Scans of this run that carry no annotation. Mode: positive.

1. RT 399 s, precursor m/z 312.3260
{"masses": [57.071, 71.086, 85.102, 126.122, 155.044, 312.327],
 "heights": [71, 100, 63, 6, 7, 48]}

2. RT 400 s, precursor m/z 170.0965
{"masses": [65.039, 92.050, 93.058, 128.951, 146.961, 153.070, 170.097],
 "heights": [1, 13, 20, 2, 2, 1, 100]}

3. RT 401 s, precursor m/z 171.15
{"masses": [55.055, 57.071, 69.071, 72.045, 75.956, 83.086, 89.072, 92.050, 93.053, 93.058, 94.061, 100.113, 147.945, 171.149],
 "heights": [9, 1, 2, 63, 1, 16, 61, 3, 3, 6, 6, 5, 2, 100]}

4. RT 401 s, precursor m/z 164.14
{"masses": [55.935, 72.938, 89.940, 90.948, 99.949, 113.964, 131.974, 135.104, 145.989, 149.120, 154.990, 164.144],
 "heights": [1, 14, 1, 6, 1, 22, 14, 9, 1, 4, 1, 100]}

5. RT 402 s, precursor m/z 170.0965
{"masses": [65.039, 92.050, 93.058, 128.951, 146.961, 170.097],
 "heights": [1, 14, 20, 2, 2, 100]}

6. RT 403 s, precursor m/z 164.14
{"masses": [55.935, 72.938, 90.948, 108.959, 113.964, 131.974, 135.104, 145.990, 149.120, 154.991, 164.144],
 "heights": [1, 12, 6, 1, 23, 12, 9, 1, 4, 2, 100]}

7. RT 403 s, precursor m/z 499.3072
{"masses": [55.959, 103.003, 196.981, 281.719, 334.884, 499.307],
 "heights": [5, 4, 4, 4, 4, 100]}

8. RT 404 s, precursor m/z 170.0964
{"masses": [65.039, 92.050, 93.058, 128.951, 146.962, 153.070, 170.097],
 "heights": [1, 14, 21, 2, 2, 1, 100]}

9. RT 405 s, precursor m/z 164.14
{"masses": [72.938, 90.948, 113.964, 131.974, 135.105, 145.990, 149.120, 154.990, 164.144],
 "heights": [13, 8, 25, 16, 9, 1, 5, 1, 100]}

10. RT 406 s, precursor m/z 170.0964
{"masses": [55.935, 65.039, 92.050, 93.058, 128.951, 146.961, 153.070, 170.097],
 "heights": [1, 1, 13, 20, 3, 3, 1, 100]}

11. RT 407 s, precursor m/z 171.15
{"masses": [55.055, 69.071, 72.045, 83.086, 89.072, 92.050, 93.053, 93.058, 94.061, 100.113, 113.107, 147.945, 171.149],
 "heights": [9, 1, 59, 12, 55, 5, 3, 7, 5, 6, 1, 1, 100]}

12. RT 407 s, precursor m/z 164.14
{"masses": [72.938, 90.948, 99.949, 108.958, 113.964, 131.975, 135.104, 145.990, 149.120, 154.990, 164.144],
 "heights": [14, 8, 1, 1, 28, 19, 8, 1, 4, 2, 100]}

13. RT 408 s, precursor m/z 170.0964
{"masses": [55.935, 65.039, 88.969, 92.050, 93.058, 128.951, 146.962, 153.070, 170.097],
 "heights": [1, 1, 1, 14, 23, 3, 3, 1, 100]}

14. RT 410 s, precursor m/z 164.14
{"masses": [55.935, 72.938, 90.948, 99.949, 108.959, 113.964, 131.974, 133.954, 134.097, 135.104, 149.120, 154.990, 164.144],
 "heights": [1, 16, 8, 1, 1, 30, 20, 1, 1, 10, 4, 2, 100]}

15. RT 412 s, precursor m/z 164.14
{"masses": [71.930, 72.938, 90.948, 99.949, 108.959, 113.964, 127.980, 131.975, 133.953, 135.104, 145.990, 149.120, 154.990, 164.144],
 "heights": [1, 16, 9, 1, 1, 27, 1, 20, 1, 9, 1, 4, 2, 100]}

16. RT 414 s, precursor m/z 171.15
{"masses": [55.055, 69.071, 72.045, 72.938, 75.000, 83.086, 88.909, 89.072, 92.050, 93.053, 93.059, 94.061, 100.113, 128.144, 147.946, 171.149],
 "heights": [9, 1, 51, 1, 1, 16, 1, 55, 6, 4, 6, 6, 5, 1, 1, 100]}

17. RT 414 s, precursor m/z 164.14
{"masses": [55.935, 67.093, 72.938, 90.948, 99.948, 108.959, 113.964, 127.980, 131.974, 135.104, 145.990, 149.120, 154.990, 164.144],
 "heights": [1, 1, 18, 10, 1, 2, 34, 1, 21, 10, 2, 4, 2, 100]}

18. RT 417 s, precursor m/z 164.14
{"masses": [55.935, 72.938, 90.948, 99.948, 107.951, 108.959, 113.964, 127.979, 131.974, 135.104, 149.120, 154.990, 164.144],
 "heights": [1, 15, 9, 1, 1, 2, 27, 1, 21, 8, 5, 2, 100]}

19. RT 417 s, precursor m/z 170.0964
{"masses": [55.935, 65.039, 92.050, 93.058, 128.951, 146.961, 153.070, 170.097],
 "heights": [1, 1, 14, 21, 3, 2, 1, 100]}

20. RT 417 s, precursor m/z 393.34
{"masses": [57.071, 149.024, 150.027, 151.029, 209.783, 236.144, 250.160, 251.167, 322.253, 378.319, 393.339],
 "heights": [2, 3, 2, 1, 1, 7, 13, 27, 100, 1, 53]}

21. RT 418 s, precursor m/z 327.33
{"masses": [57.071, 71.086, 72.883, 85.102, 90.977, 99.117, 113.133, 145.122, 156.182, 158.964, 166.058, 265.793, 280.892],
 "heights": [100, 72, 3, 52, 7, 3, 3, 26, 4, 4, 4, 3, 3]}

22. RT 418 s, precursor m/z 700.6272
{"masses": [55.019, 73.029, 89.006, 115.022, 143.016, 161.027, 203.829, 398.384, 413.307, 440.509, 630.122, 683.602],
 "heights": [64, 5, 33, 29, 68, 4, 3, 4, 18, 4, 4, 100]}

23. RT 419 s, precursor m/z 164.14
{"masses": [55.935, 72.938, 90.948, 99.948, 108.958, 113.964, 127.979, 131.974, 133.954, 135.104, 145.990, 149.120, 154.991, 164.144],
 "heights": [2, 14, 7, 1, 1, 28, 1, 19, 1, 9, 1, 5, 2, 100]}

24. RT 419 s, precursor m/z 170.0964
{"masses": [55.935, 65.039, 92.050, 93.058, 128.951, 146.962, 152.063, 153.069, 170.097],
 "heights": [1, 1, 13, 23, 3, 2, 1, 1, 100]}

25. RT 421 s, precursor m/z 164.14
{"masses": [55.935, 72.938, 90.948, 99.949, 108.959, 113.964, 131.975, 133.954, 134.096, 135.104, 149.120, 154.991, 164.144],
 "heights": [1, 11, 7, 1, 1, 21, 15, 1, 1, 9, 5, 2, 100]}

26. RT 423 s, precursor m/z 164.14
{"masses": [72.938, 90.948, 99.948, 108.959, 113.964, 131.974, 135.104, 149.120, 154.990, 164.144],
 "heights": [10, 7, 1, 1, 20, 12, 8, 5, 1, 100]}

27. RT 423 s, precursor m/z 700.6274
{"masses": [55.019, 73.029, 89.006, 115.022, 143.016, 315.709, 413.309, 583.562, 683.600],
 "heights": [75, 6, 44, 25, 82, 4, 22, 4, 100]}

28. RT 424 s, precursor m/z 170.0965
{"masses": [65.039, 92.050, 93.058, 128.951, 146.961, 153.070, 170.097],
 "heights": [1, 13, 19, 3, 2, 1, 100]}

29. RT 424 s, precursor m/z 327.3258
{"masses": [53.003, 57.034, 57.071, 66.915, 69.071, 71.086, 85.065, 85.102, 89.060, 90.977, 99.117, 103.076, 145.122, 158.964],
 "heights": [2, 3, 100, 1, 2, 86, 2, 55, 2, 8, 3, 4, 98, 6]}

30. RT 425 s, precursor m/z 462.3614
{"masses": [55.019, 89.006, 95.893, 110.945, 115.021, 128.855, 143.016, 175.043, 193.053, 413.309, 445.335],
 "heights": [69, 11, 2, 2, 22, 2, 100, 24, 9, 23, 71]}

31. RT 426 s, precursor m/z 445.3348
{"masses": [55.019, 57.071, 71.086, 73.029, 89.006, 115.022, 119.017, 143.016, 161.027, 175.043, 193.053, 413.309, 445.336],
 "heights": [73, 3, 1, 1, 14, 18, 3, 100, 1, 30, 20, 30, 20]}

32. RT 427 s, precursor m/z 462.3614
{"masses": [55.019, 57.071, 68.895, 71.086, 73.029, 85.101, 89.006, 96.044, 115.022, 119.016, 143.016, 175.043, 193.053, 413.308, 445.335],
 "heights": [95, 2, 1, 1, 2, 1, 14, 1, 20, 5, 100, 25, 12, 24, 87]}

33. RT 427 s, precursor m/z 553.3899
{"masses": [71.038, 109.912, 140.184, 160.134, 313.181, 348.004, 468.318, 551.811, 553.391],
 "heights": [2, 2, 1, 2, 22, 2, 2, 2, 100]}

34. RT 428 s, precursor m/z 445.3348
{"masses": [55.019, 57.071, 71.086, 73.029, 89.006, 115.022, 119.017, 143.016, 161.027, 175.043, 193.053, 413.309, 445.335],
 "heights": [87, 3, 2, 1, 15, 23, 3, 100, 2, 28, 16, 25, 16]}

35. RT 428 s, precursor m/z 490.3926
{"masses": [65.897, 65.901, 176.795, 228.261, 240.257, 490.393],
 "heights": [14, 43, 5, 5, 5, 100]}

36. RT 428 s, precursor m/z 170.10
{"masses": [59.061, 65.039, 83.061, 92.050, 93.058, 98.072, 124.087, 128.951, 143.085, 146.961, 153.070, 170.097],
 "heights": [1, 1, 1, 14, 20, 1, 1, 2, 1, 2, 1, 100]}

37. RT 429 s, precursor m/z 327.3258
{"masses": [57.034, 57.071, 57.907, 69.071, 71.086, 85.102, 90.977, 103.076, 127.112, 145.122, 158.964, 244.288],
 "heights": [4, 85, 3, 4, 71, 39, 18, 3, 4, 100, 6, 3]}

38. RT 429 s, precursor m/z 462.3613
{"masses": [55.019, 57.071, 89.006, 115.021, 128.096, 143.016, 156.121, 175.043, 177.224, 193.053, 405.372, 411.026, 413.309, 434.276, 445.335],
 "heights": [80, 2, 13, 21, 2, 100, 2, 23, 2, 11, 2, 2, 22, 2, 94]}

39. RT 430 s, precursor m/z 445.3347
{"masses": [55.019, 57.071, 71.086, 73.029, 89.006, 115.022, 119.017, 143.016, 161.027, 175.042, 193.053, 413.308, 445.335],
 "heights": [70, 2, 1, 1, 13, 21, 3, 100, 3, 33, 20, 30, 16]}

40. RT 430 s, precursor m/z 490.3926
{"masses": [65.897, 65.901, 123.086, 171.050, 404.730, 490.394],
 "heights": [17, 19, 4, 5, 5, 100]}

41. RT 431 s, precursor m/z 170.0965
{"masses": [65.039, 92.050, 93.058, 128.951, 146.962, 152.062, 153.070, 170.097],
 "heights": [1, 13, 20, 2, 2, 1, 1, 100]}

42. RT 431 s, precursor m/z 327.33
{"masses": [57.035, 57.071, 61.044, 71.086, 85.102, 90.977, 120.979, 145.122, 155.056, 233.075],
 "heights": [4, 64, 4, 50, 34, 27, 3, 100, 4, 4]}

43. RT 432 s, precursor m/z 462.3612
{"masses": [55.019, 57.071, 71.086, 73.029, 89.006, 105.001, 115.022, 119.017, 143.016, 175.043, 193.053, 364.043, 404.214, 413.309, 430.054, 445.335],
 "heights": [76, 2, 1, 1, 13, 1, 18, 2, 100, 19, 11, 1, 1, 20, 1, 81]}

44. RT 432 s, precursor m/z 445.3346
{"masses": [55.019, 57.071, 71.086, 73.029, 89.006, 115.022, 119.016, 143.016, 161.027, 175.042, 193.053, 413.309, 445.335],
 "heights": [75, 1, 2, 2, 15, 18, 3, 100, 4, 33, 20, 28, 18]}

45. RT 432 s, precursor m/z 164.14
{"masses": [72.938, 90.948, 113.964, 131.974, 135.104, 145.990, 149.120, 154.991, 164.144],
 "heights": [9, 5, 18, 12, 9, 1, 4, 1, 100]}

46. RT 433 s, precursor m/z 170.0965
{"masses": [65.040, 92.050, 93.058, 128.951, 146.962, 153.070, 170.097],
 "heights": [1, 13, 20, 3, 2, 1, 100]}

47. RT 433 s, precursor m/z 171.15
{"masses": [51.912, 55.055, 72.045, 72.081, 82.098, 83.086, 89.072, 92.050, 93.053, 93.058, 94.056, 94.061, 100.113, 113.108, 154.134, 171.149],
 "heights": [1, 11, 65, 1, 1, 14, 60, 4, 5, 8, 1, 10, 10, 2, 2, 100]}

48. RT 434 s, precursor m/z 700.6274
{"masses": [53.951, 55.019, 71.086, 73.029, 89.006, 105.001, 115.022, 143.016, 198.060, 284.085, 413.307, 466.233, 471.424, 683.601],
 "heights": [3, 86, 4, 6, 48, 6, 34, 92, 3, 3, 8, 6, 4, 100]}

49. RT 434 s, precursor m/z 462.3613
{"masses": [55.019, 57.071, 89.006, 115.022, 119.016, 143.016, 175.042, 193.053, 205.252, 322.384, 413.309, 445.335],
 "heights": [83, 2, 17, 21, 2, 100, 24, 12, 1, 2, 19, 80]}

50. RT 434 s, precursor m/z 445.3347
{"masses": [55.019, 73.029, 89.006, 115.022, 119.017, 133.032, 143.016, 161.027, 175.043, 193.053, 413.308, 445.335],
 "heights": [73, 1, 14, 20, 5, 1, 100, 4, 35, 20, 28, 19]}

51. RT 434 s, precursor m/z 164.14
{"masses": [72.938, 90.948, 113.964, 131.974, 134.097, 135.104, 149.120, 154.990, 164.144],
 "heights": [9, 5, 17, 12, 1, 10, 4, 1, 100]}

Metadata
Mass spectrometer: Q Exactive Plus
Preparation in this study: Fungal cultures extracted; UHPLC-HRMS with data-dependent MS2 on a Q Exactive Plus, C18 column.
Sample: method: UHPLC-HRMS ddMS2 C18 Q Exactive Plus; run type: medium control
Study: environmental fungi dataset 01
Keywords: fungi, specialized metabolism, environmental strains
